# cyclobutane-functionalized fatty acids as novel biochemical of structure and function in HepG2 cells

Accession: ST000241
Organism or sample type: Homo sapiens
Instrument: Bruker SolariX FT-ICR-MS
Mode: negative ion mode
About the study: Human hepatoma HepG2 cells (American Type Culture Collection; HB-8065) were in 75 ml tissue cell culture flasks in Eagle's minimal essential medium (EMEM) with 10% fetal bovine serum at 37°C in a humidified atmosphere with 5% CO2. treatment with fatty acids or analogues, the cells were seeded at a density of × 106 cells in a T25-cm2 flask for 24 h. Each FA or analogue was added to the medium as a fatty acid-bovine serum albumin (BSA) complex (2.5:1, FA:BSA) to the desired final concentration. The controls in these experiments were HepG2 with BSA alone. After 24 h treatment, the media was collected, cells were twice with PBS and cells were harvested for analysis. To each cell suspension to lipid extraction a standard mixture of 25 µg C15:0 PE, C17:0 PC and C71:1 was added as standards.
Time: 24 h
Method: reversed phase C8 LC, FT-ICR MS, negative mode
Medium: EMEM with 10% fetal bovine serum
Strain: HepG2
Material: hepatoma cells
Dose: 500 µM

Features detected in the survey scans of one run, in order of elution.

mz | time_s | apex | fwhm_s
814.540 | 2163 | 1.4e5 | 15
258.858 | 2166 | 6.4e4 | 9
804.545 | 2166 | 9.3e4 | 19
858.600 | 2167 | 1.0e5 | 8
748.552 | 2169 | 7.6e4 | 5
882.599 | 2170 | 9.2e4 | 8
459.196 | 2171 | 7.6e4 | 20
858.656 | 2174 | 1.1e5 | 5
830.549 | 2175 | 1.4e5 | 48
806.572 | 2175 | 1.3e5 | 16
742.522 | 2175 | 1.1e5 | 22
804.545 | 2177 | 1.3e5 | 8
794.551 | 2179 | 1.4e5 | 13
854.569 | 2181 | 1.1e5 | 5
768.537 | 2183 | 1.0e5 | 30
898.553 | 2183 | 9.3e4 | 6
277.209 | 2183 | 5.5e4 | 8
459.196 | 2184 | 1.1e5 | 4
878.567 | 2187 | 1.2e5 | 24
827.083 | 2189 | 1.4e5 | 112
671.068 | 2192 | 1.4e5 | 38
882.599 | 2192 | 1.1e5 | 4
858.588 | 2193 | 1.2e5 | 8
459.196 | 2195 | 7.9e4 | 13
814.539 | 2196 | 1.2e5 | 5
742.522 | 2197 | 1.3e5 | 10
981.099 | 2197 | 1.2e5 | 6
768.536 | 2201 | 1.4e5 | 18
848.562 | 2206 | 1.2e5 | 8
858.655 | 2208 | 1.1e5 | 10
806.571 | 2209 | 1.3e5 | 31
878.567 | 2211 | 1.2e5 | 7
804.544 | 2218 | 7.6e4 | 10
258.858 | 2218 | 7.6e4 | 13
882.596 | 2220 | 1.0e5 | 11
742.523 | 2223 | 9.3e4 | 25
819.530 | 2227 | 8.6e4 | 10
793.516 | 2231 | 9.1e4 | 8
804.545 | 2231 | 7.8e4 | 7
768.536 | 2234 | 1.1e5 | 6
459.196 | 2235 | 6.6e4 | 5
830.549 | 2237 | 1.3e5 | 24
882.598 | 2238 | 1.0e5 | 17
878.566 | 2244 | 9.8e4 | 9
814.539 | 2244 | 1.1e5 | 13
793.515 | 2246 | 1.2e5 | 12
831.552 | 2247 | 8.7e4 | 11
794.551 | 2248 | 8.7e4 | 24
778.531 | 2253 | 1.5e5 | 99
981.099 | 2254 | 9.4e4 | 6
742.522 | 2256 | 1.0e5 | 6
766.521 | 2256 | 9.1e4 | 19
806.571 | 2261 | 1.1e5 | 12
858.653 | 2262 | 9.6e4 | 14
1422.886 | 2263 | 1.0e5 | 7
804.545 | 2266 | 9.5e4 | 21
459.196 | 2266 | 7.3e4 | 16
793.514 | 2268 | 1.1e5 | 15
830.591 | 2270 | 1.3e5 | 34
766.521 | 2271 | 9.8e4 | 26
794.551 | 2272 | 1.1e5 | 6
671.068 | 2272 | 1.0e5 | 34
981.097 | 2272 | 9.3e4 | 7
1422.884 | 2273 | 1.3e5 | 5
806.571 | 2274 | 1.3e5 | 22
855.572 | 2274 | 8.5e4 | 24
854.568 | 2279 | 1.5e5 | 71
819.529 | 2279 | 6.3e4 | 4
858.655 | 2282 | 1.2e5 | 42
878.568 | 2284 | 1.1e5 | 13
768.536 | 2285 | 8.9e4 | 14
830.591 | 2290 | 1.2e5 | 22
1370.858 | 2292 | 9.9e4 | 9
793.515 | 2293 | 1.1e5 | 39
671.067 | 2294 | 1.4e5 | 15
742.522 | 2297 | 1.2e5 | 18
740.509 | 2297 | 6.5e4 | 4
804.545 | 2298 | 1.2e5 | 13
855.570 | 2298 | 9.0e4 | 21
258.858 | 2299 | 6.6e4 | 27
1423.894 | 2300 | 1.0e5 | 6
982.101 | 2300 | 7.3e4 | 8
830.549 | 2302 | 1.5e5 | 16
794.550 | 2303 | 1.4e5 | 28
898.553 | 2303 | 1.1e5 | 17
831.552 | 2306 | 1.0e5 | 6
742.522 | 2318 | 1.0e5 | 7
768.536 | 2319 | 8.7e4 | 15
844.510 | 2319 | 8.7e4 | 6
858.655 | 2322 | 6.8e4 | 6
878.567 | 2323 | 1.5e5 | 36
1397.874 | 2324 | 1.1e5 | 7
830.591 | 2327 | 1.3e5 | 39
882.598 | 2328 | 8.9e4 | 23
1423.890 | 2330 | 8.2e4 | 7
671.067 | 2331 | 1.2e5 | 27
830.549 | 2333 | 1.4e5 | 22
794.551 | 2335 | 9.4e4 | 13
827.083 | 2337 | 1.4e5 | 95
806.571 | 2338 | 1.2e5 | 50
766.521 | 2341 | 1.1e5 | 45
768.536 | 2343 | 1.1e5 | 14
878.567 | 2344 | 1.5e5 | 49
830.549 | 2349 | 1.4e5 | 5
899.556 | 2349 | 8.2e4 | 6
793.515 | 2349 | 1.0e5 | 10
858.655 | 2351 | 9.3e4 | 7
671.067 | 2355 | 1.2e5 | 14
766.521 | 2355 | 8.5e4 | 13
898.553 | 2356 | 1.2e5 | 4
459.196 | 2356 | 8.0e4 | 11
742.522 | 2357 | 1.3e5 | 38
844.509 | 2365 | 1.3e5 | 10
804.545 | 2366 | 9.6e4 | 10
747.548 | 2366 | 1.5e5 | 21
858.655 | 2367 | 1.2e5 | 14
898.553 | 2371 | 1.5e5 | 35
1371.867 | 2373 | 1.0e5 | 11
981.099 | 2375 | 1.2e5 | 7
870.523 | 2375 | 8.9e4 | 9
671.067 | 2382 | 1.2e5 | 69
1395.871 | 2383 | 1.1e5 | 15
882.598 | 2383 | 9.1e4 | 12
742.523 | 2384 | 1.2e5 | 6
258.858 | 2384 | 4.8e4 | 6
844.509 | 2389 | 1.1e5 | 27
747.548 | 2390 | 1.1e5 | 61
830.549 | 2391 | 1.5e5 | 24
830.591 | 2393 | 1.2e5 | 17
804.543 | 2395 | 1.1e5 | 13
882.598 | 2396 | 9.0e4 | 11
794.551 | 2398 | 8.7e4 | 14
1397.885 | 2399 | 1.2e5 | 11
1423.897 | 2401 | 1.0e5 | 9
1424.899 | 2407 | 1.4e5 | 19
858.656 | 2408 | 1.0e5 | 26
899.558 | 2409 | 9.4e4 | 7
740.505 | 2409 | 9.0e4 | 5
830.549 | 2410 | 1.3e5 | 11
1370.864 | 2410 | 1.2e5 | 6
855.572 | 2411 | 1.0e5 | 10
459.196 | 2411 | 7.8e4 | 5
882.598 | 2414 | 1.1e5 | 12
1397.880 | 2418 | 1.3e5 | 8
807.575 | 2419 | 1.1e5 | 6
766.521 | 2420 | 9.2e4 | 17
981.099 | 2421 | 1.0e5 | 8
844.510 | 2424 | 1.1e5 | 16
858.655 | 2426 | 9.2e4 | 18
855.572 | 2427 | 8.6e4 | 9
898.553 | 2430 | 1.4e5 | 30
766.521 | 2435 | 9.5e4 | 4
830.549 | 2436 | 1.2e5 | 9
804.545 | 2443 | 8.2e4 | 7
830.549 | 2447 | 1.4e5 | 18
459.197 | 2453 | 7.7e4 | 22
742.522 | 2456 | 1.1e5 | 11
1451.921 | 2457 | 1.4e5 | 13
793.515 | 2462 | 1.2e5 | 7
847.559 | 2463 | 1.4e5 | 26
830.591 | 2463 | 1.1e5 | 21
671.068 | 2465 | 1.3e5 | 53
747.548 | 2468 | 9.1e4 | 13
858.653 | 2469 | 9.9e4 | 11
276.875 | 2471 | 6.8e4 | 13
844.510 | 2474 | 1.2e5 | 18
898.554 | 2475 | 1.2e5 | 34
855.571 | 2475 | 9.6e4 | 15
870.522 | 2477 | 8.1e4 | 7
766.521 | 2478 | 1.2e5 | 19
878.567 | 2479 | 1.5e5 | 33
899.557 | 2486 | 9.5e4 | 7
898.553 | 2490 | 1.4e5 | 26
747.548 | 2491 | 1.1e5 | 11
830.591 | 2492 | 1.2e5 | 4
858.656 | 2493 | 1.4e5 | 13
671.067 | 2494 | 1.5e5 | 5
276.875 | 2495 | 8.1e4 | 89
766.520 | 2496 | 1.0e5 | 7
742.522 | 2496 | 1.0e5 | 26
831.552 | 2498 | 8.1e4 | 11
981.097 | 2505 | 1.2e5 | 8
1373.880 | 2506 | 1.5e5 | 19
807.575 | 2507 | 1.4e5 | 25
778.531 | 2507 | 1.3e5 | 46
1449.912 | 2509 | 1.4e5 | 9
459.196 | 2509 | 7.4e4 | 12
830.549 | 2510 | 1.4e5 | 72
830.591 | 2510 | 1.0e5 | 5
844.510 | 2510 | 9.3e4 | 15
858.654 | 2510 | 8.5e4 | 10
882.598 | 2510 | 8.3e4 | 6
858.601 | 2511 | 1.0e5 | 12
855.572 | 2511 | 9.0e4 | 10
747.548 | 2514 | 9.0e4 | 17
870.523 | 2519 | 8.8e4 | 7
847.559 | 2520 | 1.5e5 | 14
878.567 | 2522 | 1.4e5 | 52
898.553 | 2527 | 1.2e5 | 54
847.558 | 2529 | 1.2e5 | 16
